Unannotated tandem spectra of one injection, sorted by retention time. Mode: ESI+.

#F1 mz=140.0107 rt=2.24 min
m/z 97.0063, intensità 100
m/z 99.0035, intensità 66
m/z 124.9655, intensità 45
m/z 78.9967, intensità 29
m/z 119.0184, intensità 23
m/z 88.9925, intensità 16
m/z 80.9916, intensità 16
m/z 109.0061, intensità 13
m/z 104.9587, intensità 12
m/z 106.9564, intensità 12
m/z 129.9673, intensità 10
m/z 111.9583, intensità 9
m/z 126.9774, intensità 9
m/z 106.0133, intensità 9
m/z 80.0001, intensità 8
m/z 118.9924, intensità 8
m/z 110.0101, intensità 7
m/z 76.9622, intensità 7
m/z 122.9857, intensità 6
m/z 127.9531, intensità 3

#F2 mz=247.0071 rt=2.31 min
m/z 159.0078, intensità 100
m/z 187.0031, intensità 74
m/z 186.9284, intensità 55
m/z 143.0125, intensità 44
m/z 168.9930, intensità 37
m/z 143.9843, intensità 35
m/z 171.9037, intensità 34
m/z 168.9190, intensità 32
m/z 153.8940, intensità 27
m/z 125.0010, intensità 24
m/z 140.9955, intensità 21
m/z 90.9027, intensità 21
m/z 99.0040, intensità 12
m/z 108.9139, intensità 10
m/z 189.9145, intensità 10
m/z 126.9279, intensità 7
m/z 127.9890, intensità 4
m/z 171.9756, intensità 4
m/z 157.0117, intensità 4
m/z 79.0190, intensità 3
m/z 160.0100, intensità 3
m/z 125.9684, intensità 3

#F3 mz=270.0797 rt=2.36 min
m/z 134.9775, intensità 100
m/z 212.9961, intensità 88
m/z 152.9899, intensità 64
m/z 95.0098, intensità 57
m/z 104.0178, intensità 53
m/z 142.0838, intensità 51
m/z 145.1054, intensità 45
m/z 105.0695, intensità 43
m/z 259.1038, intensità 36
m/z 88.9381, intensità 34
m/z 155.0862, intensità 30
m/z 156.1034, intensità 30
m/z 91.0532, intensità 29
m/z 157.0998, intensità 29
m/z 121.1029, intensità 28
m/z 150.0465, intensità 28
m/z 106.0756, intensità 28
m/z 97.0623, intensità 27
m/z 143.0892, intensità 26
m/z 116.0062, intensità 25
m/z 125.0109, intensità 25
m/z 147.0047, intensità 24

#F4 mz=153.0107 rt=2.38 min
m/z 97.0083, intensità 100
m/z 78.9954, intensità 74
m/z 140.9802, intensità 61
m/z 123.0084, intensità 42
m/z 141.0160, intensità 38
m/z 101.0139, intensità 34
m/z 122.9715, intensità 23
m/z 118.0174, intensità 20
m/z 90.9777, intensità 18
m/z 109.0114, intensità 17
m/z 88.9915, intensità 14
m/z 104.9971, intensità 12
m/z 110.0181, intensità 10
m/z 150.9533, intensità 10
m/z 74.9298, intensità 9
m/z 79.0192, intensità 9
m/z 106.9746, intensità 9
m/z 108.9901, intensità 8
m/z 141.9857, intensità 7
m/z 72.9328, intensità 6
m/z 92.9443, intensità 5
m/z 77.9865, intensità 5

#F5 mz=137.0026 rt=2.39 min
m/z 95.9984, intensità 100
m/z 95.0090, intensità 61
m/z 86.9917, intensità 55
m/z 104.0142, intensità 41
m/z 86.0030, intensità 33
m/z 77.9865, intensità 23
m/z 87.9959, intensità 12
m/z 116.0044, intensità 11
m/z 96.9999, intensità 9
m/z 105.0102, intensità 7
m/z 106.9998, intensità 7
m/z 87.9269, intensità 6
m/z 102.9529, intensità 6
m/z 80.0131, intensità 5
m/z 108.0103, intensità 4
m/z 72.9384, intensità 4

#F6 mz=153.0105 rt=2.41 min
m/z 97.0079, intensità 100
m/z 140.9791, intensità 38
m/z 110.0179, intensità 23
m/z 118.0150, intensità 20
m/z 78.9971, intensità 20
m/z 141.0192, intensità 14
m/z 104.9946, intensità 11
m/z 108.9901, intensità 10
m/z 141.9870, intensità 10
m/z 139.0031, intensità 9
m/z 90.9808, intensità 7
m/z 137.9235, intensità 7
m/z 101.0152, intensità 6
m/z 123.0116, intensità 6
m/z 106.9998, intensità 6
m/z 105.9661, intensità 3
m/z 134.9187, intensità 3
m/z 142.9982, intensità 3
m/z 150.9706, intensità 3

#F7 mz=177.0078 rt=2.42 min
m/z 95.0088, intensità 100
m/z 104.0145, intensità 36
m/z 96.0046, intensità 29
m/z 86.0025, intensità 27
m/z 116.0064, intensità 24
m/z 86.9946, intensità 15
m/z 117.0042, intensità 14
m/z 105.0137, intensità 12
m/z 108.9968, intensità 9
m/z 118.0008, intensità 8
m/z 97.0050, intensità 8
m/z 126.0086, intensità 7
m/z 147.0046, intensità 7
m/z 125.0102, intensità 6
m/z 87.9964, intensità 6
m/z 77.9903, intensità 6
m/z 146.0040, intensità 5
m/z 138.0047, intensità 4
m/z 78.9894, intensità 4
m/z 88.9942, intensità 4
m/z 76.9968, intensità 3
m/z 106.0110, intensità 3

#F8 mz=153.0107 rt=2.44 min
m/z 97.0076, intensità 100
m/z 78.9947, intensità 35
m/z 140.9825, intensità 29
m/z 123.0075, intensità 18
m/z 139.0011, intensità 13
m/z 101.0147, intensità 13
m/z 141.0161, intensità 13
m/z 141.9872, intensità 13
m/z 104.9971, intensità 11
m/z 74.9275, intensità 10
m/z 109.0106, intensità 10
m/z 124.9864, intensità 9
m/z 118.0180, intensità 9
m/z 120.9905, intensità 7
m/z 142.9814, intensità 7
m/z 140.9479, intensità 6
m/z 114.9931, intensità 5
m/z 90.9763, intensità 5
m/z 90.0769, intensità 5
m/z 112.1507, intensità 4
m/z 122.9405, intensità 4
m/z 110.0172, intensità 4

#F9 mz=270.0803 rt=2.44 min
m/z 95.0078, intensità 100
m/z 134.9800, intensità 89
m/z 116.0059, intensità 83
m/z 152.9892, intensità 60
m/z 125.0097, intensità 60
m/z 79.0199, intensità 54
m/z 104.0131, intensità 49
m/z 146.0086, intensità 37
m/z 192.0638, intensità 29
m/z 86.0020, intensità 27
m/z 119.0052, intensità 26
m/z 179.0598, intensità 25
m/z 171.0028, intensità 25
m/z 121.0667, intensità 17
m/z 265.0743, intensità 17
m/z 195.0729, intensità 16
m/z 112.9923, intensità 16
m/z 79.0533, intensità 15
m/z 267.0657, intensità 15
m/z 251.0987, intensità 15
m/z 124.0473, intensità 14
m/z 199.0657, intensità 14

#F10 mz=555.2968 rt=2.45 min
m/z 307.1533, intensità 100
m/z 289.1392, intensità 73
m/z 399.2249, intensità 12
m/z 339.2188, intensità 10
m/z 290.1446, intensità 9
m/z 308.1473, intensità 9
m/z 221.0565, intensità 8
m/z 291.1464, intensità 8
m/z 287.1159, intensità 7
m/z 161.0629, intensità 6
m/z 288.1299, intensità 6
m/z 307.1004, intensità 6
m/z 242.0967, intensità 5
m/z 183.0752, intensità 5
m/z 194.0431, intensità 5
m/z 249.0334, intensità 5
m/z 315.1172, intensità 5
m/z 159.0828, intensità 5
m/z 170.9576, intensità 4
m/z 383.0938, intensità 4
m/z 207.1512, intensità 4
m/z 325.1611, intensità 4

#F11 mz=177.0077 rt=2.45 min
m/z 95.0092, intensità 100
m/z 104.0143, intensità 65
m/z 86.0028, intensità 36
m/z 116.0061, intensità 29
m/z 96.0038, intensità 29
m/z 86.9943, intensità 16
m/z 117.0049, intensità 16
m/z 118.0009, intensità 14
m/z 105.0116, intensità 12
m/z 125.0128, intensità 12
m/z 97.0020, intensità 12
m/z 147.0057, intensità 10
m/z 126.0095, intensità 10
m/z 76.9991, intensità 7
m/z 107.9985, intensità 7
m/z 146.0085, intensità 7
m/z 87.9981, intensità 6
m/z 77.9881, intensità 4
m/z 108.9991, intensità 4
m/z 91.0529, intensità 4
m/z 106.0132, intensità 4

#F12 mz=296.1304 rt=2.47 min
m/z 296.1295, intensità 100
m/z 280.0966, intensità 60
m/z 281.1064, intensità 36
m/z 236.9848, intensità 28
m/z 237.0779, intensità 21
m/z 252.1018, intensità 15
m/z 265.0755, intensità 14
m/z 218.9770, intensità 10
m/z 266.0783, intensità 8
m/z 223.0958, intensità 7
m/z 238.0813, intensità 7
m/z 253.1096, intensità 7
m/z 176.9831, intensità 6
m/z 194.9905, intensità 6
m/z 209.0813, intensità 6
m/z 281.0693, intensità 5
m/z 267.0869, intensità 5
m/z 282.1104, intensità 5
m/z 235.1028, intensità 5
m/z 220.0763, intensità 4
m/z 79.0193, intensità 3
m/z 180.0872, intensità 2

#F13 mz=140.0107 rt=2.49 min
m/z 99.0031, intensità 100
m/z 97.0065, intensità 82
m/z 110.0117, intensità 22
m/z 80.9920, intensità 21
m/z 78.9957, intensità 18
m/z 101.9960, intensità 17
m/z 125.9722, intensità 16
m/z 124.9639, intensità 16
m/z 106.9503, intensità 15
m/z 126.9806, intensità 14
m/z 103.9829, intensità 11
m/z 122.9539, intensità 11
m/z 127.9958, intensità 11
m/z 89.9944, intensità 10
m/z 78.9587, intensità 8
m/z 108.9676, intensità 8
m/z 110.9356, intensità 8
m/z 117.0118, intensità 7
m/z 123.9782, intensità 7
m/z 127.9571, intensità 7
m/z 78.9460, intensità 6
m/z 133.0528, intensità 6

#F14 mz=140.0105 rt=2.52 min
m/z 97.0082, intensità 100
m/z 99.0035, intensità 91
m/z 124.9673, intensità 45
m/z 78.9969, intensità 43
m/z 125.9710, intensità 28
m/z 101.9919, intensità 27
m/z 97.9982, intensità 23
m/z 117.0122, intensità 22
m/z 125.0019, intensità 21
m/z 119.0153, intensità 20
m/z 80.9931, intensità 20
m/z 118.9905, intensità 16
m/z 90.9822, intensità 15
m/z 79.0201, intensità 13
m/z 92.9832, intensità 13
m/z 110.0103, intensità 11
m/z 108.9875, intensità 11
m/z 106.9633, intensità 10
m/z 80.0217, intensità 8
m/z 86.9935, intensità 8
m/z 122.9335, intensità 8
m/z 81.0704, intensità 7

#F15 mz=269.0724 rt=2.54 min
m/z 95.0097, intensità 100
m/z 134.9792, intensità 63
m/z 104.0133, intensità 37
m/z 152.9927, intensità 34
m/z 157.0412, intensità 31
m/z 131.0844, intensità 30
m/z 119.0895, intensità 27
m/z 158.0755, intensità 27
m/z 133.0996, intensità 24
m/z 79.0194, intensità 23
m/z 140.9948, intensità 20
m/z 178.0614, intensità 19
m/z 147.1190, intensità 18
m/z 187.0784, intensità 17
m/z 151.1488, intensità 17
m/z 147.0361, intensità 16
m/z 133.0714, intensità 16
m/z 248.0561, intensità 15
m/z 116.0067, intensità 15
m/z 106.0815, intensità 15
m/z 171.0037, intensità 15
m/z 88.9366, intensità 14

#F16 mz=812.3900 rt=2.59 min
m/z 265.1443, intensità 100
m/z 339.1138, intensità 76
m/z 321.1006, intensità 74
m/z 247.1373, intensità 50
m/z 123.0851, intensità 39
m/z 585.2426, intensità 35
m/z 201.1284, intensità 35
m/z 548.7589, intensità 30
m/z 163.0417, intensità 27
m/z 548.2507, intensità 27
m/z 283.0849, intensità 26
m/z 305.1266, intensità 24
m/z 219.1372, intensità 22
m/z 175.1508, intensità 22
m/z 340.1108, intensità 21
m/z 287.1196, intensità 21
m/z 551.2527, intensità 16
m/z 191.1081, intensità 16
m/z 159.0871, intensità 15
m/z 192.1499, intensità 14
m/z 549.2480, intensità 14
m/z 426.7217, intensità 14

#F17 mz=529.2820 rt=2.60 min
m/z 265.1434, intensità 100
m/z 123.0804, intensità 17
m/z 191.1077, intensità 17
m/z 247.1292, intensità 13
m/z 266.1564, intensità 13
m/z 219.1381, intensità 12
m/z 173.0953, intensità 11
m/z 159.1177, intensità 11
m/z 201.1298, intensità 10
m/z 149.0947, intensità 7
m/z 145.0982, intensità 7
m/z 163.0390, intensità 6
m/z 203.1419, intensità 6
m/z 183.1171, intensità 5
m/z 205.1264, intensità 5
m/z 192.1102, intensità 5
m/z 248.1464, intensità 5
m/z 234.9887, intensità 5
m/z 229.1219, intensità 4
m/z 267.1449, intensità 4
m/z 221.1604, intensità 4
m/z 277.1742, intensità 4

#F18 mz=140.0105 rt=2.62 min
m/z 97.0056, intensità 100
m/z 99.0033, intensità 98
m/z 124.9654, intensità 82
m/z 101.9968, intensità 33
m/z 105.9677, intensità 30
m/z 107.9660, intensità 22
m/z 111.9579, intensità 21
m/z 78.9655, intensità 20
m/z 115.0202, intensità 19
m/z 115.0556, intensità 18
m/z 76.9610, intensità 18
m/z 80.0821, intensità 18
m/z 80.0230, intensità 17
m/z 123.9107, intensità 16
m/z 106.0064, intensità 11
m/z 134.9639, intensità 9
m/z 90.9908, intensità 7

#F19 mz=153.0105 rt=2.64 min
m/z 97.0065, intensità 100
m/z 123.0102, intensità 60
m/z 109.0084, intensità 37
m/z 90.9789, intensità 25
m/z 140.9796, intensità 23
m/z 120.9914, intensità 19
m/z 92.0014, intensità 17
m/z 118.0178, intensità 14
m/z 132.0195, intensità 13
m/z 110.0204, intensità 10
m/z 100.9412, intensità 9
m/z 90.9480, intensità 9
m/z 141.0171, intensità 8
m/z 120.0241, intensità 8
m/z 142.0157, intensità 7
m/z 139.0047, intensità 7
m/z 74.9293, intensità 6
m/z 104.9877, intensità 4

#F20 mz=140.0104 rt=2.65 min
m/z 99.0031, intensità 100
m/z 97.0036, intensità 56
m/z 78.9934, intensità 56
m/z 110.0116, intensità 47
m/z 117.0112, intensità 44
m/z 124.9651, intensità 42
m/z 88.9918, intensità 41
m/z 80.9917, intensità 29
m/z 90.9854, intensità 25
m/z 98.0041, intensità 18
m/z 101.9878, intensità 18
m/z 79.0188, intensità 17
m/z 109.9768, intensità 16
m/z 77.9504, intensità 13
m/z 113.9945, intensità 11
m/z 118.9918, intensità 11
m/z 125.0016, intensità 11
m/z 77.0166, intensità 11
m/z 119.9485, intensità 10
m/z 106.9548, intensità 9
m/z 108.9672, intensità 8
m/z 120.9798, intensità 7

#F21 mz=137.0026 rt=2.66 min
m/z 95.0086, intensità 100
m/z 86.9928, intensità 94
m/z 104.0144, intensità 54
m/z 95.9996, intensità 54
m/z 86.0042, intensità 40
m/z 77.9875, intensità 26
m/z 116.0061, intensità 15
m/z 97.0044, intensità 11
m/z 99.0057, intensità 11
m/z 87.9277, intensità 5
m/z 105.0066, intensità 5
m/z 125.0125, intensità 4
m/z 85.9095, intensità 4
m/z 72.9347, intensità 4
m/z 78.0191, intensità 3

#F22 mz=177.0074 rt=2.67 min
m/z 95.0089, intensità 100
m/z 104.0140, intensità 58
m/z 96.0054, intensità 41
m/z 86.0032, intensità 40
m/z 116.0047, intensità 19
m/z 118.0008, intensità 15
m/z 117.0040, intensità 15
m/z 105.0118, intensità 15
m/z 86.9998, intensità 14
m/z 125.0118, intensità 13
m/z 76.9978, intensità 13
m/z 147.0060, intensità 12
m/z 126.0086, intensità 11
m/z 97.0051, intensità 9
m/z 146.0070, intensità 7
m/z 88.0006, intensità 7
m/z 107.0000, intensità 6
m/z 108.9958, intensità 6
m/z 108.0013, intensità 5
m/z 77.9877, intensità 4

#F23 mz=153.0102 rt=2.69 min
m/z 140.9799, intensità 100
m/z 97.0036, intensità 98
m/z 104.9975, intensità 45
m/z 79.0200, intensità 44
m/z 108.9900, intensità 43
m/z 74.9306, intensità 42
m/z 109.0127, intensità 35
m/z 90.9468, intensità 32
m/z 141.9904, intensità 30
m/z 111.9735, intensità 28
m/z 117.9199, intensità 22
m/z 90.9779, intensità 19
m/z 115.9981, intensità 16
m/z 78.9841, intensità 15
m/z 109.1074, intensità 15
m/z 111.0166, intensità 14
m/z 141.0287, intensità 14
m/z 110.0190, intensità 13
m/z 104.9567, intensità 11
m/z 71.0204, intensità 10
m/z 115.0154, intensità 9
m/z 122.9638, intensità 9

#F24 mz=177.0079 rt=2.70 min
m/z 95.0095, intensità 100
m/z 104.0145, intensità 45
m/z 96.0070, intensità 35
m/z 86.0030, intensità 25
m/z 86.9923, intensità 21
m/z 116.0054, intensità 16
m/z 147.0066, intensità 16
m/z 117.0044, intensità 16
m/z 97.0025, intensità 15
m/z 118.0006, intensità 10
m/z 125.0126, intensità 10
m/z 87.9945, intensità 9
m/z 77.9867, intensità 9
m/z 105.0142, intensità 7
m/z 76.9971, intensità 6
m/z 109.9884, intensità 4
m/z 108.9938, intensità 4
m/z 146.0080, intensità 4
m/z 91.0563, intensità 3
m/z 126.0093, intensità 3

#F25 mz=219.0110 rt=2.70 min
m/z 159.0078, intensità 100
m/z 143.9830, intensità 43
m/z 219.0118, intensità 19
m/z 158.9561, intensità 14
m/z 140.9969, intensità 11
m/z 99.0028, intensità 9
m/z 161.0037, intensità 8
m/z 200.9998, intensità 8
m/z 143.9339, intensità 6
m/z 158.9756, intensità 6
m/z 97.0656, intensità 5
m/z 144.9725, intensità 4
m/z 125.9685, intensità 4
m/z 146.9531, intensità 4
m/z 78.9942, intensità 3
m/z 74.0142, intensità 3
m/z 102.9318, intensità 3
m/z 142.0018, intensità 3

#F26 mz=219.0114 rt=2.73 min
m/z 159.0073, intensità 100
m/z 143.9828, intensità 57
m/z 140.9974, intensità 13
m/z 201.0003, intensità 9
m/z 219.0126, intensità 8
m/z 97.0067, intensità 6
m/z 178.9529, intensità 5
m/z 138.9970, intensità 5
m/z 149.0982, intensità 5
m/z 72.9370, intensità 4
m/z 178.9346, intensità 4
m/z 89.9973, intensità 4
m/z 145.9783, intensità 4
m/z 140.9354, intensità 4
m/z 125.9700, intensità 4
m/z 91.0532, intensità 3
m/z 122.9869, intensità 3
m/z 144.9623, intensità 3
m/z 152.9657, intensità 3
m/z 110.9832, intensità 3
m/z 182.0734, intensità 3
m/z 98.9704, intensità 3

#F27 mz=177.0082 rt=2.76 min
m/z 95.0085, intensità 100
m/z 104.0139, intensità 40
m/z 86.0028, intensità 25
m/z 96.0063, intensità 23
m/z 86.9946, intensità 17
m/z 116.0061, intensità 16
m/z 117.0037, intensità 16
m/z 105.0126, intensità 13
m/z 125.0122, intensità 13
m/z 147.0068, intensità 12
m/z 126.0094, intensità 9
m/z 97.0032, intensità 9
m/z 77.9877, intensità 8
m/z 118.0005, intensità 8
m/z 87.9947, intensità 7
m/z 76.9990, intensità 6
m/z 78.9915, intensità 6
m/z 91.0540, intensità 5
m/z 108.9899, intensità 4
m/z 146.0069, intensità 3

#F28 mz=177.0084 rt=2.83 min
m/z 95.0092, intensità 100
m/z 104.0146, intensità 59
m/z 96.0066, intensità 35
m/z 116.0059, intensità 26
m/z 86.0018, intensità 24
m/z 86.9973, intensità 16
m/z 125.0120, intensità 10
m/z 118.0000, intensità 9
m/z 117.0044, intensità 8
m/z 105.0125, intensità 8
m/z 108.9930, intensità 7
m/z 97.0030, intensità 7
m/z 147.0068, intensità 7
m/z 106.0126, intensità 7
m/z 126.0076, intensità 6
m/z 76.9978, intensità 6
m/z 146.0088, intensità 5
m/z 107.0015, intensità 4
m/z 87.9980, intensità 4
m/z 102.9506, intensità 3

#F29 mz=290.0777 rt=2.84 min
m/z 95.0087, intensità 100
m/z 125.0104, intensità 64
m/z 116.0042, intensità 52
m/z 104.0147, intensità 45
m/z 98.9751, intensità 42
m/z 86.0039, intensità 37
m/z 115.0528, intensità 29
m/z 277.0803, intensità 28
m/z 134.9814, intensità 27
m/z 178.0708, intensità 25
m/z 277.1127, intensità 25
m/z 170.9592, intensità 24
m/z 116.9852, intensità 23
m/z 104.0628, intensità 23
m/z 148.0500, intensità 23
m/z 152.9889, intensità 23
m/z 79.0199, intensità 23
m/z 251.0328, intensità 22
m/z 157.1037, intensità 21
m/z 285.0739, intensità 20
m/z 155.0900, intensità 20
m/z 259.1023, intensità 20

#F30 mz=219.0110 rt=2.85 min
m/z 159.0081, intensità 100
m/z 143.9852, intensità 34
m/z 219.0092, intensità 17
m/z 140.9970, intensità 17
m/z 91.0538, intensità 13
m/z 125.9726, intensità 10
m/z 147.1230, intensità 9
m/z 143.9297, intensità 8
m/z 99.0048, intensità 8
m/z 134.9574, intensità 6
m/z 158.9506, intensità 6
m/z 145.9809, intensità 6
m/z 122.9838, intensità 6
m/z 105.0712, intensità 5
m/z 104.0282, intensità 5
m/z 163.8772, intensità 5
m/z 131.0936, intensità 5
m/z 153.8610, intensità 5
m/z 111.0037, intensità 4
m/z 90.9874, intensità 4
m/z 80.9888, intensità 4
m/z 144.9637, intensità 4

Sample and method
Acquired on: Maxis II HD Bruker q-TOF
Preparation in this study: Pooled natural product standards from 96-well plates; single LC method for both polarities; Maxis II HD Bruker q-TOF, positive ESI, data-dependent MS/MS.
Run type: standard
Dataset: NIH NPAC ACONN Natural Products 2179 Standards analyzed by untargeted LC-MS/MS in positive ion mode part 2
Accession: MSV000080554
